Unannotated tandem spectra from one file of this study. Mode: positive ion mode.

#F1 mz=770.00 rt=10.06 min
109.1035 14
119.0885 17
145.1067 13
163.1537 10
165.0927 12
313.2767 14
335.2628 14
460.2238 14
533.2640 72
534.2661 30
564.3005 22
592.2798 18
593.2792 100
594.2897 35
595.2884 13
595.4737 13
613.4969 12
700.4968 13

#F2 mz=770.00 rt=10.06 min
121.1037 32
145.1014 21
149.0251 14
157.1046 21
159.1219 15
187.1457 17
245.2332 17
261.2225 17
275.2071 20
277.2222 16
407.3687 17
467.3771 16
533.2592 81
534.2610 33
592.2766 19
593.2838 100
594.2687 18
594.2975 30

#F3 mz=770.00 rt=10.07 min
145.1053 22
147.1234 13
149.0285 17
161.1355 15
171.1208 18
203.1112 12
227.1834 15
335.2556 17
428.3915 18
459.2322 15
533.2607 95
534.2627 35
535.2665 13
592.2740 34
593.2609 24
593.2851 100
594.2906 69
613.4851 22

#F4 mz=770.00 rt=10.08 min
107.0886 19
109.1044 16
119.0895 15
121.1058 14
131.0889 14
215.1856 16
227.1919 13
313.2779 19
335.2584 26
428.3962 15
460.2325 14
533.2700 71
534.2701 38
592.2720 35
593.2837 100
594.2894 61
595.2952 15
615.5097 25

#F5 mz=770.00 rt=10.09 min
91.0588 14
109.1057 14
121.1037 20
145.1058 21
147.1223 13
149.0266 15
149.1364 18
165.0931 22
173.1355 19
191.1842 14
533.2501 23
533.2698 51
534.2679 30
564.2862 16
592.2777 40
593.2823 100
594.2891 33
682.6416 14

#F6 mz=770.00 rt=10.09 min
81.0709 11
119.0872 22
133.1039 12
171.1201 17
175.1487 12
201.1674 13
215.1757 14
313.2844 14
428.3914 13
446.4092 18
533.2637 100
534.2740 23
592.2695 30
593.2577 26
593.2897 71
594.2875 28
613.4795 13
684.6490 12

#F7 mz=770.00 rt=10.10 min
109.1036 15
147.1182 22
159.1221 23
165.0950 20
171.1204 23
173.1349 22
313.2770 22
335.2689 32
428.4022 19
533.2631 93
534.2598 23
534.2817 21
564.2906 16
565.3010 23
592.2742 45
593.2880 100
594.2878 45
595.3080 16

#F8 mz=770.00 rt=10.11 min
81.0726 20
95.0885 20
119.0884 27
147.1234 22
149.1351 17
159.1144 21
165.0907 26
505.2234 19
533.2654 79
534.2654 62
551.5130 17
564.2861 18
592.2742 40
593.2628 46
593.2864 100
594.2816 67
615.5123 18
682.6498 17

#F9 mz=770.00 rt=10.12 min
107.0873 14
121.1046 15
131.0876 14
133.1042 14
135.1201 20
147.1197 26
159.1194 21
161.1347 14
173.1371 16
201.1659 13
425.3368 16
428.3875 22
533.2662 77
534.2698 23
592.2775 35
593.2856 100
594.2906 50
682.6511 25

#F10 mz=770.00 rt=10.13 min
121.1056 11
145.1071 10
157.0977 11
165.0926 10
189.1697 15
199.1503 13
335.2641 10
428.3960 18
429.3735 9
460.2346 9
467.3802 13
533.2640 84
534.2668 25
592.2755 35
593.2827 100
594.2883 22
609.5026 14
682.6330 12

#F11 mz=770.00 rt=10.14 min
95.0852 12
119.0879 13
133.1032 11
145.1016 11
147.1185 15
151.0823 9
159.1214 8
163.1501 10
165.0937 15
173.1357 10
241.1959 8
313.2748 10
533.2646 51
534.2609 30
592.2740 22
593.2874 100
594.2807 34
609.4962 11

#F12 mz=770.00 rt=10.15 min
105.0708 8
119.0868 13
121.0987 9
133.1048 8
147.1197 9
275.2088 10
337.2782 11
460.2252 13
533.2637 70
534.2653 15
592.2787 23
593.2842 100
594.2914 28
595.2884 8
611.4742 13
613.4765 12
683.6575 9
685.6697 9

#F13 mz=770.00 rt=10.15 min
133.1039 14
165.0917 16
185.1360 15
199.1535 11
201.1649 20
280.2640 14
428.3877 14
459.2258 14
533.2622 87
534.2659 21
535.2651 13
564.3024 16
592.2762 38
593.2818 100
594.2822 31
611.4758 15
613.4842 18
682.6445 16

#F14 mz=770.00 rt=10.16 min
107.0871 31
135.1234 16
147.1214 15
149.0239 14
159.1157 16
161.1343 24
165.0934 17
175.1500 18
187.1535 14
241.1958 14
280.2645 14
311.3047 17
335.2660 28
533.2715 64
534.2656 28
592.2808 39
593.2817 100
594.2830 29

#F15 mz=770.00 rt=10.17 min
109.1018 16
133.1029 18
145.1041 27
147.1171 16
149.1365 18
151.0777 16
159.1218 20
165.0947 19
533.2632 82
534.2702 17
592.2779 41
593.2836 100
594.2911 74
595.4814 18
609.4786 20
611.4724 18
613.4926 17
683.6445 23

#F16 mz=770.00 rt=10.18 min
95.0877 22
121.1046 15
133.1039 26
135.1192 21
147.1200 25
159.1178 22
173.1346 14
335.2742 15
533.2670 69
534.2686 28
551.5320 15
564.2838 22
592.2795 24
593.2800 100
594.2831 60
609.4966 15
611.4840 16
682.6544 15

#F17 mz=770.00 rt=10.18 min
119.0871 11
133.1020 15
145.1036 17
149.1340 19
161.1358 13
165.0950 15
187.1514 12
459.2243 15
460.2264 11
533.2632 42
534.2662 32
564.2947 11
592.2766 21
593.2237 12
593.2867 100
594.2920 29
611.4802 11
682.6441 12

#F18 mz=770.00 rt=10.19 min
93.0712 12
109.1018 11
133.1031 13
145.1053 14
159.1228 13
161.1347 11
163.1493 14
533.2642 61
534.2661 20
564.2978 10
592.2793 29
593.2841 100
594.2900 25
609.4968 10
611.4803 10
612.4779 11
615.4915 12
682.6539 14

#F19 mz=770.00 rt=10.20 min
109.1042 14
121.1009 19
123.1202 22
147.1195 21
163.1504 13
187.1467 18
262.2577 14
313.2810 17
338.3506 16
461.2335 14
533.2635 100
534.2725 49
564.2850 14
592.2693 31
592.2941 13
593.2815 90
594.2831 48
670.6381 14

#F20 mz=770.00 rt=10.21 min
121.1028 20
161.1366 19
173.1365 19
189.1699 14
201.1643 22
213.1668 16
383.3296 17
461.2278 16
461.2489 16
533.2622 81
534.2690 28
564.2878 15
592.2746 31
593.2837 100
594.2886 44
666.6586 14
682.6437 24
685.6479 14

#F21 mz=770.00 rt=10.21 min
119.0887 18
135.1207 21
145.1028 16
147.1213 24
149.0239 16
161.1382 19
335.2628 25
395.3715 16
533.2594 64
534.2632 19
592.2751 37
593.2845 100
594.2682 22
594.2955 28
611.4795 23
613.4787 20
682.6591 16
684.6528 15

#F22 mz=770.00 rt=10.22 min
105.0705 13
107.0868 8
119.0873 14
121.1020 13
135.1197 18
145.1019 11
161.1358 13
165.0914 14
175.1511 11
187.1522 9
199.1529 9
533.2648 52
534.2693 13
592.2725 24
593.2867 100
594.2852 21
682.6276 8
683.6364 10

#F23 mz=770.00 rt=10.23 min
107.0892 17
121.1037 30
131.0896 17
133.1042 21
135.1186 18
147.1199 18
149.0294 21
159.1198 24
161.1357 22
201.1612 20
262.2583 18
533.2652 75
534.2650 54
564.2946 17
592.2845 30
593.2811 100
594.2869 27
696.6578 17

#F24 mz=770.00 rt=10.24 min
109.1029 23
119.0890 23
133.1043 35
135.1169 37
147.1166 32
159.1222 32
165.0902 41
283.2722 30
459.2269 19
533.2628 99
534.2641 26
592.2817 28
593.2651 27
593.2860 100
594.2896 60
613.4889 22
682.6546 22
684.6689 25

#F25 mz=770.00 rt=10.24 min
109.1024 24
121.1035 14
131.0863 16
145.1021 27
147.1173 21
149.1368 16
161.1352 23
165.0947 14
201.1692 18
335.2606 19
533.2633 88
534.2660 24
592.2676 27
593.2826 100
594.2916 43
682.6420 15
684.6584 14
716.4973 16

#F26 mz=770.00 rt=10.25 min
109.1032 30
135.1192 21
147.1184 18
161.1355 21
173.1383 16
201.1667 21
283.2643 18
297.2656 18
397.3904 15
533.2635 82
534.2688 32
564.2867 16
592.2762 49
593.2842 100
594.2823 29
664.6373 18
683.6530 15
696.6631 18

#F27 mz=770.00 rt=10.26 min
105.0724 13
107.0857 12
133.1038 19
135.1222 15
159.1217 10
175.1496 13
262.2553 13
277.1879 10
335.2697 13
533.2648 48
564.2943 10
592.2762 38
593.2842 100
594.2858 21
609.4926 11
613.5018 11
684.6427 19
762.5946 10

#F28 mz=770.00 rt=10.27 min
121.1030 16
145.1041 14
147.1211 19
159.1156 15
165.0930 22
274.1449 15
275.2051 14
283.2724 14
467.3906 14
533.2418 22
533.2646 67
534.2793 20
592.2728 39
593.2845 100
594.2905 26
609.5054 15
682.6453 28
684.6549 22

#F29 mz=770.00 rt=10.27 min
107.0884 18
125.0974 21
135.1192 21
147.1208 25
159.1209 20
189.1652 19
241.1991 22
283.2728 20
533.2645 100
534.2594 21
564.2938 43
592.2692 30
593.2855 83
594.2845 60
609.4908 19
682.6426 32
684.6578 31
712.6882 19

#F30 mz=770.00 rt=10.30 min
119.0807 17
121.1039 19
133.1024 31
135.1155 17
147.1200 18
159.1197 17
283.2687 16
335.2606 31
461.2241 22
533.2516 50
534.2598 33
591.4908 17
592.2624 37
593.2767 100
594.2802 45
666.6476 16
683.6464 16
698.6648 19

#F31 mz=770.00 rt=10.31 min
95.0843 30
121.1030 25
147.1169 29
149.1331 30
173.1327 32
175.1470 26
187.1494 24
337.2730 27
459.2196 24
533.2505 84
534.2635 40
592.2651 40
593.2740 100
594.2853 38
609.4791 26
682.6299 57
683.6463 24
684.6542 58

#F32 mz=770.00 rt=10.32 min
95.0863 32
159.1173 21
173.1319 25
199.1462 21
262.2550 14
283.2678 16
533.2520 49
534.2612 27
564.2842 15
592.2675 43
593.2770 100
594.2812 20
613.4854 19
664.6141 15
682.6358 36
683.6436 15
684.6392 23
696.6636 15

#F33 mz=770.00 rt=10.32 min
107.0869 15
147.1174 18
159.1167 17
335.2557 21
337.2632 17
461.2363 14
533.2544 52
534.2643 15
565.2870 17
593.2752 100
594.2825 18
613.4877 24
656.6214 20
682.6337 34
684.6475 28
685.6505 14
698.6304 20
710.6599 19

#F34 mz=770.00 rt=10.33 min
135.1174 31
145.1024 25
161.1319 22
165.0919 28
173.1331 35
185.1333 24
337.2764 21
533.2397 28
533.2621 66
534.2587 23
592.2723 55
593.2790 100
594.2828 49
613.4868 31
682.6346 56
684.6505 33
696.6592 36
698.6666 22

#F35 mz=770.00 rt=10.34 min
119.0869 33
135.1170 24
145.1027 32
147.1163 23
161.1328 28
165.0913 29
313.2785 28
533.2590 92
534.2524 34
577.5176 22
592.2643 30
593.2755 100
594.2809 43
615.4927 27
656.6149 37
682.6331 40
684.6439 34
685.6543 24

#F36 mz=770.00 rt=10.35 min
107.0867 35
119.0866 36
135.1183 36
159.1182 53
165.0896 42
173.1340 47
335.2614 48
533.2614 100
564.2966 40
592.2773 41
593.2646 83
594.2875 40
595.4634 36
613.4796 36
664.6191 47
682.6185 37
684.6450 68
696.6494 37

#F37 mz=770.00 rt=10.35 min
119.0868 20
121.1029 15
125.0983 15
145.1023 24
187.1466 16
262.2579 21
280.2682 29
337.2782 17
397.3599 16
533.2571 74
593.2779 100
594.2870 29
668.6201 16
682.6367 46
683.6465 29
684.6523 30
700.6470 26
702.5121 16

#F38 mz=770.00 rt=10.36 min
135.1157 18
159.1168 18
161.1343 19
173.1343 22
283.2675 20
313.2752 32
335.2599 39
533.2425 25
533.2618 56
564.2988 19
592.2695 27
593.2758 100
594.2802 22
613.4814 18
664.6287 30
682.6450 37
684.6403 47
685.6519 36

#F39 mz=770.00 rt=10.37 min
121.1019 42
135.1165 20
217.1974 19
274.1494 23
313.2802 27
533.2568 73
534.2590 43
592.2749 30
593.2781 100
594.2745 24
613.4898 19
654.6031 17
656.6310 21
664.6217 37
682.6317 38
684.6506 41
696.6375 19
698.6655 19

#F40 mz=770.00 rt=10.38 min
95.0848 27
121.1023 25
149.1344 31
159.1188 28
165.0918 26
313.2715 25
335.2623 37
533.2487 50
534.2658 28
592.2698 22
593.2800 100
594.2876 39
613.4820 25
656.6218 23
682.6335 51
683.6317 24
684.6506 46
698.6571 22

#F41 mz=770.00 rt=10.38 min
145.0998 20
147.1163 19
151.0791 18
161.1326 19
165.0883 17
262.2536 18
335.2630 20
533.2604 58
592.2693 18
593.2791 100
594.2824 19
613.4912 23
682.6350 39
683.6354 23
684.6500 26
696.6548 22
710.6765 23
712.6707 19

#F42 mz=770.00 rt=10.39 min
95.0847 23
109.1005 24
147.1172 24
165.0942 26
533.2586 49
534.2619 37
534.4943 27
592.2751 35
593.2773 100
594.2920 30
595.4794 31
613.4904 24
668.6122 28
682.6448 31
683.6387 29
684.6586 38
685.6473 24
698.6709 23

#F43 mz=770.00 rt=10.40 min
123.1175 20
149.1333 29
165.0926 22
533.2662 60
534.2623 43
592.2676 47
593.2725 100
594.2786 40
594.3021 21
595.4583 21
656.6039 28
668.6303 26
670.6408 27
682.6358 50
683.6366 25
684.6556 44
698.6647 20
700.6501 21

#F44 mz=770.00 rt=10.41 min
147.1182 42
161.1348 32
165.0918 35
201.1632 36
262.2511 37
274.1464 40
313.2790 47
335.2601 47
533.2601 97
534.2623 47
593.2748 100
594.2725 57
613.4769 29
682.6357 61
683.6279 53
684.6509 51
685.6483 30
696.5443 63

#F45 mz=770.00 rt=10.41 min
135.1186 25
151.0787 22
165.0916 30
173.1372 24
335.2604 28
533.2581 51
592.2715 37
593.2783 100
594.2920 22
596.4791 23
638.6152 23
656.6113 25
666.6466 50
682.6371 89
684.6518 57
696.5480 52
697.5591 28
703.5441 22

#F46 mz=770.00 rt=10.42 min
109.1021 41
149.1320 33
173.1333 27
274.1473 39
397.3846 35
533.2590 95
534.2621 41
592.2731 33
593.2532 26
593.2759 100
594.2715 32
613.4879 34
670.6249 28
682.6313 40
684.6420 43
696.5446 32
698.6505 57
714.5492 30

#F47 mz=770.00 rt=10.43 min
107.0862 25
121.1032 24
145.1052 28
147.1167 25
149.1351 27
151.0755 32
165.0939 24
187.1507 24
335.2643 59
533.2585 48
592.2709 24
593.2776 100
594.2835 29
615.2440 23
682.6379 60
684.6276 26
696.5399 45
698.6700 40

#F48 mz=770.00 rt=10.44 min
173.1327 31
335.2568 50
533.2585 62
564.2925 28
592.2716 41
593.2786 100
594.2791 35
613.4875 36
664.6216 39
666.6426 40
682.6437 59
683.6404 34
684.6548 35
685.6545 33
696.5444 56
696.6580 31
698.6715 28
714.5560 30

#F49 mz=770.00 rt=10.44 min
95.0855 26
121.1008 29
133.1026 37
135.1173 27
151.0773 25
262.2527 38
274.1461 26
335.2614 46
533.2578 84
592.2668 29
593.2775 100
594.2822 35
613.4825 69
682.6302 41
684.6460 61
696.5452 71
696.6488 31
712.6708 27

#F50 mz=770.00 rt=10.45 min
95.0880 28
121.1029 22
135.1158 22
145.1026 32
161.1343 22
335.2625 73
337.2748 22
533.2567 64
564.2878 39
592.2664 23
593.2784 100
594.2894 24
613.4829 66
614.4867 41
682.6415 38
683.6290 30
684.6535 57
702.5065 23

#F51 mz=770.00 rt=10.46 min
107.0850 25
159.1191 24
165.0927 35
274.1392 23
335.2600 68
533.2594 80
534.2662 27
592.2689 30
593.2781 84
594.2847 39
613.4843 100
614.4943 58
682.6301 50
684.6377 62
697.5453 35
700.6390 23
702.5186 31
714.5552 32

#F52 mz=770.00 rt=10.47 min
159.1154 23
161.1314 23
173.1359 19
335.2595 77
395.3700 19
533.2555 49
534.2585 23
592.2613 28
593.2762 100
595.4761 20
613.4809 99
614.4805 59
666.6428 23
670.6319 23
682.6354 31
684.6561 33
696.5508 30
702.5076 30

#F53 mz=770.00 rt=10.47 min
151.0783 30
161.1304 30
165.0931 28
187.1515 25
335.2580 71
337.2754 44
533.2597 65
593.2757 84
595.4738 30
613.4822 100
614.4880 44
615.4851 27
656.6191 27
668.6245 32
682.6428 45
684.6483 29
696.5412 31
714.5505 33

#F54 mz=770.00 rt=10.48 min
161.1330 16
283.2630 18
335.2605 78
533.2548 50
534.2673 16
592.2695 20
593.2593 22
593.2806 58
594.2844 25
611.4662 17
613.4844 100
614.4926 44
682.6343 34
683.6428 15
684.6462 38
685.6646 18
696.5464 27
710.6693 15

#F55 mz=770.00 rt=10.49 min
119.0840 15
133.1027 15
165.0911 14
173.1343 16
261.2254 21
274.1393 18
335.2586 68
533.2594 33
592.2657 15
593.2737 61
595.4850 23
613.4902 100
614.4935 34
682.6345 31
684.6274 17
684.6607 17
696.6566 13
698.6522 15

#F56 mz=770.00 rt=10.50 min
95.0846 19
133.1006 19
145.1011 24
147.1180 21
335.2572 82
337.2759 22
533.2526 56
592.2733 25
593.2767 79
594.2753 42
595.4803 32
596.4779 22
613.4613 36
613.4827 100
614.4839 49
682.6361 36
684.6529 34
685.6395 21

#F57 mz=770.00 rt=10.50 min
135.1179 23
147.1193 21
161.1357 21
261.2204 26
335.2615 85
336.2657 24
533.2568 78
592.2693 26
593.2766 64
594.2761 42
595.4659 45
613.4814 100
614.4879 62
615.4948 30
682.6340 36
684.6528 51
685.6486 21
696.6512 23

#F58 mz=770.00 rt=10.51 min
147.1161 21
165.0912 21
227.1907 22
335.2553 77
336.2558 24
337.2724 24
533.2590 51
534.2540 22
564.2900 31
593.2772 84
595.4713 25
613.4791 100
614.4843 44
656.6249 21
682.6341 48
683.6425 33
684.6531 62
696.6589 24

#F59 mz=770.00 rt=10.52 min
135.1186 24
147.1197 27
173.1315 22
313.2721 25
335.2571 58
533.2557 35
534.2666 25
592.2685 32
593.2761 71
594.2853 38
595.4799 20
613.4794 100
614.4872 31
666.6234 21
682.6354 28
684.6604 41
685.6461 20
696.5477 25

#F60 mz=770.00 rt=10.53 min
173.1343 25
274.1510 29
335.2621 48
533.2599 53
564.2894 23
593.2761 100
595.4757 22
596.4803 33
613.4795 85
614.4880 37
628.3658 23
656.6193 25
664.6273 22
668.6181 24
682.6332 34
683.6367 35
684.6577 64
685.6572 30

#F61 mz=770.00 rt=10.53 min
149.1300 23
259.2039 28
335.2575 78
533.2563 52
534.2642 30
564.2827 24
592.2807 22
593.2749 100
594.2852 69
611.4711 25
613.4815 87
654.6008 24
666.6396 22
682.6359 35
684.6301 31
684.6621 38
685.6437 24
700.6430 31

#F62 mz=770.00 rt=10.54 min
109.1011 21
119.0880 27
283.2654 30
335.2598 58
533.2560 75
534.2661 29
564.2834 21
592.2706 33
593.2767 100
611.4780 20
613.4894 65
614.4851 44
682.6411 51
683.6390 27
684.6513 38
685.6525 23
698.6646 22
700.6400 25

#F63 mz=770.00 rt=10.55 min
145.1011 23
147.1164 20
283.2650 21
313.2798 20
335.2599 61
336.2627 26
533.2520 67
551.4991 20
592.2654 33
593.2798 100
594.2777 38
595.4805 21
611.4625 19
613.4839 46
682.6226 40
684.6457 63
698.6486 28
700.6536 20

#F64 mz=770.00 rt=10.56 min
131.0845 28
159.1182 36
335.2604 48
336.2650 27
533.2485 46
533.2797 36
534.2537 31
564.2876 43
593.2772 97
594.2821 38
613.4800 42
614.4903 32
666.6440 39
682.6428 60
684.6476 100
685.6580 46
710.6719 28
712.6784 27

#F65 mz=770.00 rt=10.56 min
147.1163 37
283.2622 42
333.2453 17
335.2584 39
533.2567 53
534.2585 29
564.2922 20
592.2681 34
593.2772 100
594.2761 51
595.4685 17
611.4681 23
613.4761 42
614.4907 20
682.6398 41
684.6535 39
685.6606 19
700.6405 26

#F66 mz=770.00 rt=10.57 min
133.1033 34
173.1320 25
199.1473 24
283.2632 31
335.2617 44
533.2617 39
534.2568 24
564.2948 31
565.2921 20
593.2795 100
594.2759 31
595.4795 20
613.4827 53
654.6096 41
666.6378 42
682.6224 29
684.6528 53
685.6532 28

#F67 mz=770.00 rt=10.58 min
107.0843 36
119.0866 30
159.1174 29
274.1493 28
283.2651 60
313.2725 36
335.2593 54
533.2552 94
534.2622 33
551.5098 29
564.2850 46
592.2638 46
593.2788 100
594.2665 36
613.4842 49
654.5963 41
682.6377 41
684.6506 98

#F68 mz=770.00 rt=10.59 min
95.0883 32
107.0866 32
121.1018 42
145.1020 29
283.2642 38
313.2780 41
533.2599 74
534.2601 42
550.2684 27
593.2803 100
594.2849 30
613.4838 75
654.6050 36
664.6313 31
682.6356 66
684.6446 52
700.6478 30
712.6733 27

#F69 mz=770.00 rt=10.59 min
147.1157 50
149.1344 38
173.1369 51
183.1181 32
282.2784 40
283.2666 34
533.2565 96
534.2574 32
564.2822 37
592.2734 77
593.2798 100
594.2671 46
613.4713 38
614.4922 40
682.6321 57
684.6631 48
685.6514 38
698.6586 33

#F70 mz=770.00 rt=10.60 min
105.0724 29
121.1012 47
133.1027 44
147.1163 28
173.1324 41
175.1522 32
283.2744 30
335.2574 57
533.2589 100
593.2762 94
594.2782 46
613.4691 29
666.6346 35
682.6401 85
684.6509 77
685.6534 39
696.5427 37
710.6821 29

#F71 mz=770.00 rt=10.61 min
109.1024 23
135.1160 30
147.1202 23
283.2678 46
313.2749 32
335.2569 27
533.2572 72
534.2583 28
550.2805 30
564.2925 30
592.2749 57
593.2739 100
594.2719 27
613.4807 56
654.6008 33
682.6363 46
684.6506 70
700.6473 23

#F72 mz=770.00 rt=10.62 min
95.0868 39
159.1199 28
173.1323 32
270.2459 35
282.2749 25
283.2617 28
533.2569 80
534.2624 26
550.2740 92
551.2744 35
564.2782 22
593.2787 100
613.4761 24
654.6078 28
682.6456 27
684.6503 79
685.6608 24
699.6702 23

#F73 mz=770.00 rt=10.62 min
93.0692 14
159.1187 14
255.2096 13
283.2526 16
335.2626 17
533.2563 35
550.2701 100
551.2778 31
564.2894 23
593.2822 38
594.2842 17
613.4830 19
654.5975 15
664.6273 16
666.6325 16
683.6357 20
684.6478 28
685.6482 18

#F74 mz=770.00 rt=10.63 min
135.1183 7
157.1258 7
255.2121 11
283.2394 16
283.2652 9
313.2768 8
335.2658 13
533.2622 15
550.2711 100
551.2754 38
552.2763 14
592.2672 7
593.2770 26
613.4650 7
682.6245 13
684.6508 22
685.6547 9
710.6597 7

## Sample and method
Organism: Sceletium
Material: leaf
Extract: methanol
Method: UPLC BEH C18, Synapt G2 qToF, ESI positive, MSE
Data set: Sceletium Molecular Networking - All Data
MassIVE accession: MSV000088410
